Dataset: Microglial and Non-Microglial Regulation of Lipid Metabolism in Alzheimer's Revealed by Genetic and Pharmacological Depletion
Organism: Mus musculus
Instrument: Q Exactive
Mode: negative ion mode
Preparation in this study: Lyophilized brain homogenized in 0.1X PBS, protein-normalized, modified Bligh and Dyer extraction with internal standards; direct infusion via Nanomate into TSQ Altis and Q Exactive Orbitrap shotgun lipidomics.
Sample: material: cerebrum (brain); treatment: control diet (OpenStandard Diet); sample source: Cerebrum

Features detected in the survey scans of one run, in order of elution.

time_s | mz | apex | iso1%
37 | 870.944 | 2.1e4 | -
37 | 850.926 | 2.1e4 | -
37 | 740.939 | 2.1e4 | -
37 | 892.422 | 2.0e4 | -
37 | 674.944 | 1.9e4 | -
37 | 620.943 | 1.8e4 | -
37 | 568.967 | 1.8e4 | -
37 | 745.903 | 1.8e4 | -
37 | 573.310 | 1.7e4 | -
37 | 905.617 | 1.7e4 | -
37 | 788.973 | 1.7e4 | -
37 | 630.958 | 1.7e4 | -
37 | 692.444 | 1.7e4 | -
37 | 609.452 | 1.6e4 | -
37 | 886.919 | 1.6e4 | -
37 | 733.932 | 1.6e4 | -
37 | 988.926 | 1.6e4 | -
37 | 944.884 | 1.6e4 | -
37 | 911.888 | 1.5e4 | -
37 | 893.534 | 1.5e4 | -
37 | 641.474 | 1.5e4 | -
37 | 902.545 | 1.4e4 | -
37 | 585.450 | 1.3e4 | -
37 | 785.549 | 1.3e4 | -
37 | 672.952 | 1.3e4 | -
37 | 772.483 | 1.3e4 | -
37 | 974.826 | 1.3e4 | -
37 | 618.446 | 1.3e4 | -
37 | 774.526 | 1.3e4 | -
37 | 917.924 | 1.2e4 | -
37 | 867.928 | 1.2e4 | -
37 | 934.939 | 1.2e4 | -
37 | 650.401 | 1.2e4 | -
37 | 773.490 | 1.1e4 | -
37 | 602.316 | 1.1e4 | -
37 | 846.526 | 1.1e4 | -
37 | 566.950 | 1.1e4 | -
37 | 806.931 | 1.0e4 | -
38 | 660.446 | 4.6e4 | -
38 | 826.431 | 4.5e4 | 60
